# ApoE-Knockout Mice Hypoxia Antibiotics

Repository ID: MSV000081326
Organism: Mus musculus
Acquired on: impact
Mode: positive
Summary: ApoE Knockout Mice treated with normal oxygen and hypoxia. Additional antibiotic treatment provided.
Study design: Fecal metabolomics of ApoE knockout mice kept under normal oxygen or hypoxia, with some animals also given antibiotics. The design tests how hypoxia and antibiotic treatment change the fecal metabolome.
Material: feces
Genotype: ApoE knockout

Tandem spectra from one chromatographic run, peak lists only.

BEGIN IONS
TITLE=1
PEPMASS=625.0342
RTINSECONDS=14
623.031 32
622.029 100
558.017 5
541.007 5
540.006 17
477.988 6
475.993 5
455.988 5
413.977 3
393.971 5
331.954 5
END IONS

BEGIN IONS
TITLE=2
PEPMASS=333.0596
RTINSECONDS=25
333.059 36
315.049 65
297.043 32
287.056 46
279.030 17
273.035 20
271.060 97
269.045 24
254.053 18
253.050 75
235.039 100
222.028 20
211.042 17
204.019 21
186.923 18
186.008 20
178.038 17
176.023 41
160.027 20
158.012 19
140.001 34
121.992 21
END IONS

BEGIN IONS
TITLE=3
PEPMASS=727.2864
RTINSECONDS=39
709.329 21
506.247 35
399.187 30
318.164 19
300.155 18
292.100 58
275.098 35
274.091 100
232.083 21
218.122 19
217.116 83
215.052 19
214.072 20
204.086 43
197.044 39
196.060 24
186.078 37
179.032 22
167.034 42
138.055 27
126.053 18
121.023 21
END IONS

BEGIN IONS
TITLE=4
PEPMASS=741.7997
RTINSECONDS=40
535.272 35
534.236 25
517.262 16
366.136 20
292.103 34
275.095 21
274.091 100
256.079 18
228.137 21
215.056 20
214.071 18
204.086 24
200.139 16
197.042 32
189.085 22
186.074 20
179.034 21
167.032 29
151.037 13
144.066 13
138.054 16
126.053 21
END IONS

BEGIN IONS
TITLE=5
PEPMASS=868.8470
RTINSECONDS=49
790.359 20
789.358 32
603.296 21
574.256 12
573.252 26
556.244 13
555.236 32
385.161 10
292.101 52
275.093 17
274.092 100
256.081 15
217.119 20
215.054 13
214.070 12
204.086 30
197.044 27
186.076 12
168.064 11
167.032 19
138.055 13
121.027 10
END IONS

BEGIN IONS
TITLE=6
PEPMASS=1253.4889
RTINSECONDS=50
1253.494 13
962.392 10
948.334 14
800.341 24
657.231 20
509.242 22
496.183 15
495.180 55
366.140 25
352.124 8
306.165 34
293.105 16
292.102 66
288.155 8
275.095 8
274.092 77
205.092 18
204.087 100
189.086 13
186.076 42
168.066 13
138.054 12
END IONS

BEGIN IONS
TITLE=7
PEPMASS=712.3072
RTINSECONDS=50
680.363 29
679.360 79
477.283 14
476.283 56
292.101 35
275.095 13
274.091 100
259.140 14
256.082 24
232.083 10
215.054 11
214.071 19
204.088 17
197.043 50
196.059 17
186.076 21
184.060 10
179.035 19
167.033 30
138.056 16
126.053 10
121.027 14
END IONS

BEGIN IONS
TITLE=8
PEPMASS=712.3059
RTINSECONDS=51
680.364 23
679.359 63
477.288 11
476.283 42
292.103 29
275.097 13
274.092 100
256.081 15
232.083 10
215.054 17
214.069 9
204.085 11
197.042 34
196.060 13
186.076 16
179.033 17
172.059 7
168.065 10
167.033 20
151.039 10
126.054 9
121.029 9
END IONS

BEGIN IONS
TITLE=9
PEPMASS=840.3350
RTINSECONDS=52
733.341 14
732.339 29
516.228 12
498.218 16
480.208 14
292.103 23
275.095 20
274.092 100
256.080 12
217.118 21
214.071 9
204.086 17
199.108 8
197.044 15
196.059 11
186.074 9
179.033 16
168.063 8
167.034 26
138.053 8
126.053 9
121.028 13
END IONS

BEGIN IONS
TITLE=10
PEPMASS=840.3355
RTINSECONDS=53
733.340 10
732.338 37
622.027 7
516.227 14
498.217 12
480.206 19
462.199 9
366.139 15
292.102 34
275.097 13
274.092 100
256.080 15
232.081 8
217.119 25
215.055 9
204.086 26
197.045 22
196.059 9
186.074 9
179.033 12
168.065 8
167.033 24
END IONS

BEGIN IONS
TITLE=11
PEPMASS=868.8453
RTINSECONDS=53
790.358 12
789.360 33
603.297 11
574.249 9
573.248 36
555.240 23
387.188 8
366.137 8
351.166 11
292.101 32
275.095 17
274.091 100
256.079 12
217.119 18
215.053 12
204.085 18
197.043 23
196.059 8
186.075 14
167.033 21
166.050 8
121.027 15
END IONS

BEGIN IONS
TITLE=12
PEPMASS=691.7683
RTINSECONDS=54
435.206 16
417.192 12
399.186 14
292.102 24
275.092 16
274.091 100
256.082 16
238.071 13
232.080 16
219.132 17
217.115 13
215.056 12
214.070 18
204.087 27
201.124 19
197.044 27
186.077 18
179.034 12
167.033 38
138.054 15
126.055 15
121.030 13
END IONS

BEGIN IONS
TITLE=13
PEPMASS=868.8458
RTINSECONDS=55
790.363 9
789.361 28
603.296 8
573.253 29
555.240 20
292.101 30
275.093 15
274.092 100
256.080 16
217.117 22
215.055 10
214.070 6
204.087 17
199.108 8
197.044 15
196.059 6
186.076 10
184.060 8
167.033 19
138.055 7
126.054 9
121.027 11
END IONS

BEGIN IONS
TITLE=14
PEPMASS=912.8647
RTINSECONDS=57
877.397 13
876.393 20
661.283 12
660.284 29
642.271 11
624.263 10
603.297 7
387.188 11
366.138 7
293.105 9
292.101 27
275.092 11
274.091 100
256.080 12
204.086 24
197.043 18
196.058 8
186.074 10
179.033 16
167.032 16
126.055 8
121.026 10
END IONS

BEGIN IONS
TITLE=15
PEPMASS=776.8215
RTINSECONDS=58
605.315 30
516.268 20
498.254 11
417.199 11
399.185 19
377.204 11
292.103 37
275.095 21
274.091 100
256.079 18
232.080 11
229.117 24
215.053 13
214.069 11
204.086 25
197.044 22
196.060 13
179.034 13
167.034 30
138.053 12
126.055 13
121.028 14
END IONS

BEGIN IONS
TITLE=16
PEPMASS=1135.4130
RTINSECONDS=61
1077.417 10
755.280 9
658.239 10
657.235 22
528.192 19
367.142 20
366.139 94
293.107 10
292.103 55
275.095 16
274.091 97
256.084 11
204.086 100
197.045 22
196.063 9
187.077 9
186.074 14
168.066 52
167.033 13
163.056 12
138.054 38
126.055 13
END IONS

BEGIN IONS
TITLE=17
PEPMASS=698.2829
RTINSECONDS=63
495.177 11
448.245 14
444.244 14
435.209 11
366.128 13
293.099 13
292.102 21
275.093 12
274.091 100
256.081 13
234.108 22
232.082 15
219.131 13
217.111 12
215.140 17
204.086 28
197.042 19
186.076 20
179.031 12
167.034 29
126.054 22
121.027 17
END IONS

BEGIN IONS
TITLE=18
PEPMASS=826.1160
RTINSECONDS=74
623.024 17
622.028 100
540.009 7
316.102 4
292.102 3
274.093 6
205.096 9
204.082 5
197.040 6
189.071 8
188.070 50
170.058 4
146.058 8
END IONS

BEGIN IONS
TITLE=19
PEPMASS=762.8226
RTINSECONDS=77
622.029 15
577.314 25
460.239 21
424.222 21
334.117 18
292.104 19
275.092 33
274.090 100
270.142 17
256.082 28
232.083 17
214.071 18
204.088 35
197.046 30
189.086 16
184.060 16
179.032 23
172.064 15
168.062 14
167.033 52
127.041 17
121.028 33
END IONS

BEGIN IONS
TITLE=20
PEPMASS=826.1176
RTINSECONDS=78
624.036 3
623.035 24
622.027 100
621.919 8
621.877 3
316.103 3
205.098 14
204.085 4
189.073 6
188.104 4
188.070 51
186.080 4
146.065 3
138.055 6
121.029 4
END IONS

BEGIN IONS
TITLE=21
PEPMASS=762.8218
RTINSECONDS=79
578.321 16
577.322 38
495.177 13
460.238 19
371.193 13
361.180 18
292.103 44
274.091 100
242.117 12
215.054 23
214.069 14
204.085 29
197.046 27
196.061 18
189.124 18
184.059 14
179.032 32
168.065 15
167.034 21
140.035 19
126.052 12
121.027 15
END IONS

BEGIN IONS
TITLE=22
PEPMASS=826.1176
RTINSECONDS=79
624.026 3
623.030 16
622.027 100
540.010 3
366.140 3
292.101 4
274.093 5
205.099 11
204.085 7
189.074 7
188.070 45
146.060 5
END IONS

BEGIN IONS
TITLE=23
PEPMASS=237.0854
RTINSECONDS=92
202.118 4
199.129 3
196.102 4
183.107 4
177.099 4
163.057 8
162.058 18
153.133 6
143.070 4
139.856 4
130.108 4
130.065 5
121.046 7
121.029 13
120.043 100
120.017 6
110.061 11
105.071 5
92.050 3
END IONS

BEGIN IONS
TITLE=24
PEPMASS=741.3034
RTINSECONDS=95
535.278 9
534.276 31
417.196 10
399.187 13
316.149 10
306.165 22
292.102 29
275.095 13
274.091 100
256.080 11
229.118 17
215.055 13
204.086 22
201.123 8
197.044 25
196.060 8
189.087 22
186.076 15
179.033 11
167.034 25
126.054 9
121.027 13
END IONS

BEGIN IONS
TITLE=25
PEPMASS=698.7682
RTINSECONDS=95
495.184 11
449.205 23
334.142 19
316.135 20
292.102 20
275.092 12
274.092 100
256.079 12
247.110 24
232.081 20
228.137 10
214.074 13
204.086 31
197.043 22
196.061 12
186.075 19
185.092 17
179.034 12
178.049 12
167.032 32
166.052 13
121.029 16
END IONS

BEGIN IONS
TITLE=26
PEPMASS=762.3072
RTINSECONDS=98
534.275 62
399.184 14
334.110 16
316.101 52
306.167 36
292.102 35
275.098 19
274.091 100
256.080 23
229.119 31
204.086 40
201.124 18
197.043 51
196.061 18
189.087 33
186.077 22
179.032 34
167.034 45
151.037 16
138.056 20
126.053 19
121.028 19
END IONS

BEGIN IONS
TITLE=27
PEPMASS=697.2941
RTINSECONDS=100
449.205 18
446.258 15
366.136 10
334.144 13
316.133 14
292.101 29
275.093 19
274.091 100
256.079 17
247.110 17
215.056 15
214.070 11
204.086 29
197.044 35
196.062 9
186.077 12
185.091 11
179.033 15
167.033 28
138.054 13
121.028 18
104.052 10
END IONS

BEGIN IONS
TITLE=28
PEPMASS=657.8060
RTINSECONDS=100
640.358 26
445.242 24
444.244 90
416.247 20
316.188 22
292.102 29
275.092 27
274.091 92
230.112 27
215.137 100
212.101 46
204.085 36
197.044 74
186.075 54
179.034 38
172.059 21
167.034 32
151.036 25
144.064 42
138.056 20
126.056 55
121.028 21
END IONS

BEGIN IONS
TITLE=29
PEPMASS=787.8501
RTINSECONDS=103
628.373 16
627.372 53
411.259 24
366.135 12
292.100 26
274.089 100
256.081 18
217.119 14
215.053 11
214.072 16
204.083 15
197.044 33
196.060 16
186.076 13
182.047 14
179.033 18
168.066 12
167.034 23
151.038 24
138.054 13
126.053 15
121.028 23
END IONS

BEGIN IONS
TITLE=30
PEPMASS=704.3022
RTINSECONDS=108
460.281 23
429.212 38
428.214 100
372.172 23
350.118 51
330.182 23
329.183 40
293.107 26
292.105 45
275.094 32
274.090 95
260.094 21
251.127 27
228.137 35
215.052 25
211.073 28
197.042 38
192.049 39
191.083 20
186.072 40
179.031 20
106.065 56
END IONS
